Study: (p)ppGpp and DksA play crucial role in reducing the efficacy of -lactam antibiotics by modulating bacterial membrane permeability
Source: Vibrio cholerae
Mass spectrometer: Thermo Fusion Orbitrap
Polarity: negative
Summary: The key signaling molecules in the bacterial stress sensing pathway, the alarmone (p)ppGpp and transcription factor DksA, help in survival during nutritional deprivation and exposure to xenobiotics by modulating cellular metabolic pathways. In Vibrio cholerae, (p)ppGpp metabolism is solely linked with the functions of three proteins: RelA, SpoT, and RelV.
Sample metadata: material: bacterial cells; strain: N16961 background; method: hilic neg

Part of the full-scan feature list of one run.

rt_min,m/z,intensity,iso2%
1.62,185.057,6.1e3,-
1.62,636.417,6.0e3,-
1.62,182.046,5.8e3,-
1.62,220.029,5.6e3,-
1.62,160.911,5.5e3,-
1.65,181.051,6.1e4,-
1.65,208.935,3.7e4,-
1.65,222.968,3.6e4,-
1.65,128.892,3.4e4,-
1.65,186.828,3.3e4,-
1.65,130.889,2.9e4,-
1.65,100.933,2.7e4,-
1.65,164.838,2.7e4,-
1.65,166.984,2.2e4,-
1.65,96.922,2.1e4,-
1.65,330.204,1.8e4,-
1.65,300.193,1.8e4,-
1.65,210.932,1.7e4,-
1.65,229.029,1.7e4,-
1.65,144.923,1.6e4,-
1.65,132.923,1.6e4,-
1.65,329.153,1.5e4,-
1.65,168.832,1.4e4,-
1.65,168.857,1.4e4,-
1.65,257.114,1.4e4,-
1.65,166.860,1.4e4,-
1.65,231.045,1.4e4,-
1.65,202.960,1.3e4,-
1.65,138.890,1.2e4,-
1.65,170.997,1.2e4,-
1.65,132.886,9.7e3,-
1.65,161.842,9.3e3,-
1.65,188.056,8.5e3,-
1.65,221.971,8.3e3,-
1.65,350.185,8.2e3,-
1.65,220.038,7.9e3,-
1.65,91.030,7.2e3,-
1.65,366.180,6.4e3,-
1.65,331.095,5.8e3,-
1.67,112.897,4.5e4,-
1.67,336.170,1.4e4,-
1.67,237.835,9.9e3,-
1.67,114.894,8.3e3,-
1.67,176.843,7.0e3,-
1.67,310.082,6.0e3,-
1.67,268.083,5.6e3,-
1.70,144.870,3.1e4,-
1.70,146.867,3.0e4,-
1.70,166.835,2.8e4,-
1.70,161.009,1.5e4,-
1.70,159.939,1.2e4,-
1.70,851.959,1.1e4,-
1.70,148.864,9.9e3,-
1.70,850.629,7.2e3,-
1.70,239.832,5.2e3,-
1.73,134.866,6.7e3,-
1.76,230.159,8.4e3,-
1.76,412.219,6.5e3,-
1.79,112.017,3.8e4,-
1.79,202.028,1.8e4,-
1.79,216.906,1.8e4,-
1.79,949.246,1.2e4,-
1.79,308.236,1.1e4,-
1.79,505.302,9.8e3,-
1.79,204.025,7.7e3,-
1.82,148.994,2.5e4,-
1.82,161.905,1.3e4,-
1.82,111.034,1.1e4,-
1.85,168.067,1.6e4,-
1.85,846.980,1.4e4,-
1.85,950.743,1.3e4,-
1.85,842.320,1.2e4,-
1.85,841.741,1.0e4,-
1.85,111.005,9.8e3,-
1.85,391.021,7.9e3,-
1.85,847.473,6.7e3,-
1.88,165.019,4.3e4,-
1.88,265.041,3.9e4,-
1.88,227.067,1.7e4,-
1.88,843.239,1.6e4,-
1.88,948.746,1.2e4,-
1.88,299.074,8.5e3,-
1.91,137.036,5.1e4,-
1.91,845.648,2.2e4,-
1.91,844.317,1.6e4,-
1.91,699.646,1.1e4,-
1.91,218.903,9.9e3,-
1.94,300.067,2.1e4,-
1.94,214.908,1.5e4,-
1.94,988.322,1.3e4,-
1.94,987.656,1.3e4,-
1.94,786.002,1.1e4,-
1.94,879.652,7.5e3,-
1.97,298.070,6.1e4,-
1.97,839.753,1.2e4,-
1.97,264.048,1.0e4,-
1.97,265.133,8.0e3,-
1.97,443.325,7.6e3,-
1.97,893.008,7.3e3,-
2.00,842.985,2.1e4,-
